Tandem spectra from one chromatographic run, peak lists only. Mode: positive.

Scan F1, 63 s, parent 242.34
strong (>30%): 132.11 150.13 160.13 178.16
medium (5-30%): 116.09 134.12 173.17 201.19
weak (<5%): 155.14

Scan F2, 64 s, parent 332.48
strong (>30%): 149.21 207.07 269.14
medium (5-30%): 173.54 209.09 237.11 254.13 287.16 291.20 309.21

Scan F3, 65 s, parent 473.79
strong (>30%): 473.79
medium (5-30%): 173.54 173.55 200.26
weak (<5%): 208.83 293.28 298.71 301.30 431.80 454.69

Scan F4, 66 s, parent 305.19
strong (>30%): 192.07 254.13
medium (5-30%): 164.05 174.04 182.08 227.12 264.46 277.17 282.15 283.16

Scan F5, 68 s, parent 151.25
strong (>30%): 89.15
medium (5-30%): 87.09 96.10 98.61 151.25
weak (<5%): 107.18 114.08 132.10 133.22

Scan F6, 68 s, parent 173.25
strong (>30%): 132.11 173.25
medium (5-30%): 73.01 90.99 91.04 114.08 150.09 150.13 173.17
weak (<5%): 115.09

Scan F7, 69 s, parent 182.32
strong (>30%): 114.08
medium (5-30%): 57.00 73.01 91.04 117.09 132.10 140.13 142.10 160.13 182.30

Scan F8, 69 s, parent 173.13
strong (>30%): 132.11 173.25
medium (5-30%): 71.03 73.01 90.99 91.04 114.08 150.09 150.13 173.17

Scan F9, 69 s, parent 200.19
strong (>30%): 55.99 115.09 136.08 159.12
medium (5-30%): 73.01 97.06 108.06 118.08 132.10 154.11

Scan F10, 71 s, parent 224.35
strong (>30%): 114.08 132.10 142.10 160.13
medium (5-30%): 57.00 73.01 93.16 155.14 183.17 224.35

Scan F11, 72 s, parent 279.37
strong (>30%): 219.27 279.37
medium (5-30%): 149.17 201.25 279.49
weak (<5%): 57.13 166.25 167.26 173.54 279.51

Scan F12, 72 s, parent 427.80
strong (>30%): 71.16 85.19 101.16 111.15 129.18 147.21 269.48
medium (5-30%): 83.13 173.55 287.51

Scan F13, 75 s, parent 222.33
strong (>30%): 112.08 140.10 222.33
medium (5-30%): 58.12 91.14 119.17 130.11 135.18 158.13 178.30

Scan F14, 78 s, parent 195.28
strong (>30%): 114.08 132.10 138.20 195.28
medium (5-30%): 72.01 73.01 89.15 91.04 110.18 113.08

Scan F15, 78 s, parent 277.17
strong (>30%): 164.05 174.04 192.07 236.10 254.13
medium (5-30%): 146.02 198.09 215.11 224.09 277.17

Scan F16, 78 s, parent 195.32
strong (>30%): 73.01 114.08 132.10 138.20 195.28
medium (5-30%): 72.01 89.15 91.04 113.08 155.14

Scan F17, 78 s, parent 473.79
strong (>30%): 473.79
medium (5-30%): 173.54 200.26
weak (<5%): 88.02 105.85 143.48 213.91 238.56 411.41 456.08

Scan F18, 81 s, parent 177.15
strong (>30%): 55.99 115.09 149.17
medium (5-30%): 105.09 121.15 126.09 133.11 154.11 173.54 177.34

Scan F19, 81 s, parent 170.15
strong (>30%): 108.06 126.09 131.10 149.12
medium (5-30%): 72.00 72.12 73.01 90.03 109.21
weak (<5%): 55.11

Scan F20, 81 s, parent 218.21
strong (>30%): 115.09 177.15 195.18
medium (5-30%): 55.99 105.09 133.11 136.08 154.11 167.15 218.21

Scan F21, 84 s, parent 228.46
strong (>30%): 120.09 164.10 228.46
medium (5-30%): 55.99 102.07 114.08 115.09 119.09 126.14 164.13

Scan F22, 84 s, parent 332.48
strong (>30%): 149.21 173.54 287.16
medium (5-30%): 207.07 207.08 225.10 255.14 268.16 309.21 332.54

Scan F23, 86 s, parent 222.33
strong (>30%): 112.08 119.17 130.11 140.10 158.13 222.33
medium (5-30%): 58.12 91.14 135.18 178.30

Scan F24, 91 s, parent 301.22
strong (>30%): 227.12 255.14
medium (5-30%): 173.54 183.55 209.09 214.18 237.11 250.16 278.18 301.46

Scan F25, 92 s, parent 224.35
strong (>30%): 114.08 132.10 142.10 160.13
medium (5-30%): 57.00 73.01 93.16 155.14 165.22 224.35

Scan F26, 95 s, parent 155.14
strong (>30%): 73.01 91.04 114.08 132.10
medium (5-30%): 73.15 109.07 155.14 155.31
weak (<5%): 114.20 150.13

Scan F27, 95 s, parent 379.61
strong (>30%): 232.31 250.33
medium (5-30%): 71.16 105.14 233.31 251.34
weak (<5%): 204.28

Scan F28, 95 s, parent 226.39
strong (>30%): 85.04 89.15 117.09 118.10 162.13 162.17 195.32
medium (5-30%): 103.07 133.22 144.14

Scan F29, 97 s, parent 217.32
strong (>30%): 115.09 177.15 217.32
medium (5-30%): 55.99 155.22 173.25 195.18
weak (<5%): 111.15 133.11 173.54

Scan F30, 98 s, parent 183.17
strong (>30%): 114.08 132.11
medium (5-30%): 57.00 73.01 91.04 119.09 142.10 155.14 160.13

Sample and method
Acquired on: Orbitrap ID-X
Run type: blank
Method: Orbitrap ID-X, positive mode, MS2
Dataset: DOM Interlab-LCMS 2021 - lab13
